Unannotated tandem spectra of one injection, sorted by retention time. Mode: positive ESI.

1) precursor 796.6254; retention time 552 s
       m/z     Height
=====================
  104.0747        9.3
  132.0732        5.0
  184.0514      100.0
  185.0547        6.7
  796.6290        7.6

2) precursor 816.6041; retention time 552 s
       m/z     Height
=====================
  104.0748       22.2
  105.0789        2.0
  132.0744       10.9
  146.9547        4.2
  178.0834        1.8
  184.0510       18.1
  283.0056        3.5
  472.3583        3.1
  519.2865        3.1
  543.2940        2.3
  556.4642        5.6
  560.3663        1.9
  613.5574        1.9
  635.5405        5.9
  636.5414        1.8
  687.4846        2.5
  688.4932        1.8
  750.5519        6.0
  751.5607        3.8
  759.5367       16.5
  760.5359        9.3
  763.5133        1.7
  798.5912       27.9
  799.5978       20.6
  800.5970        3.2
  813.6165        2.0
  814.5909       10.2
  816.6028      100.0

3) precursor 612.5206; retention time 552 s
       m/z     Height
=====================
   84.9931       17.1
  121.0700        2.7
  123.0856        2.7
  135.0874        3.0
  144.0751        4.6
  173.1099        3.0
  175.1284        2.6
  177.1397        6.9
  195.1529        6.4
  215.1606        3.0
  239.2175        2.9
  257.2371        3.2
  275.2436        2.2
  297.1925       23.6
  298.1942        8.0
  301.1685        2.9
  313.2628        2.4
  337.2647        2.4
  355.1804        8.2
  356.1832        2.5
  357.1953        4.6
  359.2172        5.1
  609.4258        4.0
  609.6738        4.1
  610.4051        2.6
  610.4413        3.4
  610.5033        9.6
  612.5218      100.0

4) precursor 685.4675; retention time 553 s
       m/z     Height
=====================
  137.0677        0.5
  147.0534        0.5
  169.9709        1.1
  213.1104        1.2
  231.1221        0.7
  253.1424        0.6
  297.1723        1.0
  303.1850        0.5
  315.1844        0.6
  329.2001        1.4
  330.2008        0.6
  369.1940       16.5
  370.1974        4.2
  387.2061        1.9
  429.2191        8.0
  430.2215        2.0
  625.4448        5.2
  626.4445        1.6
  685.4667      100.0

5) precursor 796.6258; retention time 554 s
       m/z     Height
=====================
   86.0611        2.2
  104.0748        7.7
  132.0745        3.5
  184.0509      100.0
  185.0536        4.9
  335.2454        3.6
  796.6261        7.8

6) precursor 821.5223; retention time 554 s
       m/z     Height
=====================
  104.0754        0.8
  146.9546        1.1
  184.0510        4.5
  335.2468        0.7
  497.3076        0.7
  519.2896       16.3
  520.2915        4.2
  521.3004        0.9
  543.2918        6.1
  544.2906        1.5
  545.2941        0.6
  613.5562        0.6
  635.5395        0.7
  685.4661        3.6
  686.4716        0.6
  687.4836        1.3
  750.5521        6.8
  751.5577        3.5
  752.5563        1.0
  759.5342        2.2
  760.5348        1.6
  763.5161        2.0
  764.5166        0.7
  800.6055        0.7
  817.6086        1.3
  818.6053        2.7
  819.6102        1.9
  821.5218      100.0

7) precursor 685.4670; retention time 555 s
       m/z     Height
=====================
  137.0696        0.8
  187.0885        0.5
  189.1048        0.7
  213.1087        1.4
  231.1187        0.6
  279.1587        0.6
  297.1731        0.9
  303.1846        0.6
  315.1840        0.6
  329.2000        1.8
  330.2065        0.5
  343.1781        0.9
  369.1950       21.6
  370.1983        5.2
  371.2023        0.7
  387.2063        2.6
  388.2069        0.5
  429.2191       10.5
  430.2212        2.4
  625.4445        6.0
  626.4493        2.3
  627.4518        0.6
  685.4669      100.0

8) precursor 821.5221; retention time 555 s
       m/z     Height
=====================
  146.9555        0.9
  184.0515        4.9
  185.0228        0.6
  243.0696        0.7
  335.2445        1.3
  336.2511        0.5
  497.3121        0.7
  519.2899       16.5
  520.2930        5.2
  521.2969        0.8
  543.2915        7.0
  544.2951        2.7
  635.5365        1.3
  685.4674        3.4
  686.4703        1.3
  687.4760        0.9
  750.5527        2.9
  751.5592        1.4
  752.5583        0.6
  759.5289        2.7
  760.5413        1.8
  763.5145        1.9
  764.5189        1.1
  800.5984        0.6
  817.6078        1.2
  818.6066        2.8
  819.6203        1.6
  821.5223      100.0

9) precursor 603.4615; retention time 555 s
       m/z     Height
=====================
  127.0459       17.3
  169.0774       46.2
  171.0925       26.0
  185.0737       24.3
  195.0954       51.4
  197.0754       85.8
  198.0788       14.8
  211.0925       15.3
  213.1074       98.7
  214.1128       15.2
  223.0919       18.2
  229.1074       19.0
  231.1193       19.7
  237.1455       22.9
  245.1364       18.1
  253.1432       31.5
  255.1599       17.2
  261.1476       18.7
  269.1776       15.2
  279.1599       87.2
  280.1639       14.7
  297.1716       95.4
  298.1750       20.2
  311.1895       48.0
  315.1814       19.1
  329.1994      100.0
  330.2063       20.0
  347.2119       29.7

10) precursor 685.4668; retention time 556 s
       m/z     Height
=====================
   85.0292        0.5
  169.0768        1.1
  169.9720        1.0
  187.0918        1.0
  213.1076        1.7
  279.1577        0.6
  297.1730        1.1
  315.1830        0.7
  329.2027        1.8
  343.1765        0.6
  369.1944       24.2
  370.1982        4.3
  371.2008        0.7
  387.2063        3.6
  388.2109        1.1
  429.2187        9.0
  430.2220        2.8
  625.4447        8.0
  626.4475        2.9
  627.4501        0.5
  685.4665      100.0

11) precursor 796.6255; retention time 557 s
       m/z     Height
=====================
  104.0747        5.8
  132.0740        3.2
  184.0509      100.0
  185.0544        6.2
  796.6233        9.1

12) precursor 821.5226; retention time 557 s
       m/z     Height
=====================
  104.0750       12.5
  132.0742       11.2
  146.9551       18.3
  184.0505       80.8
  519.2918       14.8
  520.2956        6.9
  543.2899       10.1
  613.5481        9.2
  635.5372       28.2
  636.5476        8.7
  639.5710        5.5
  685.4709       26.3
  686.4712       10.5
  687.4778       12.4
  688.4849        6.9
  750.5595        7.9
  759.5335       65.6
  760.5410       40.1
  761.5372       12.8
  762.5310        5.4
  763.5167       35.8
  764.5207       21.8
  799.6009       10.4
  800.5867        9.7
  817.6078       17.4
  818.6110       68.1
  819.6129       36.8
  821.5219      100.0

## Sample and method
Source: Sarcophyton glaucum
MS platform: maXis
Genotype: clade F
Extract: dichloromethane-methanol (1:1)
Latitude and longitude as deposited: 7.18 N, 134.36 E
Material: soft coral tissue, dried
Method: C18 reverse phase, ESI positive, maXis
Dataset: Sarcophyton coral samples from Palau
Accession: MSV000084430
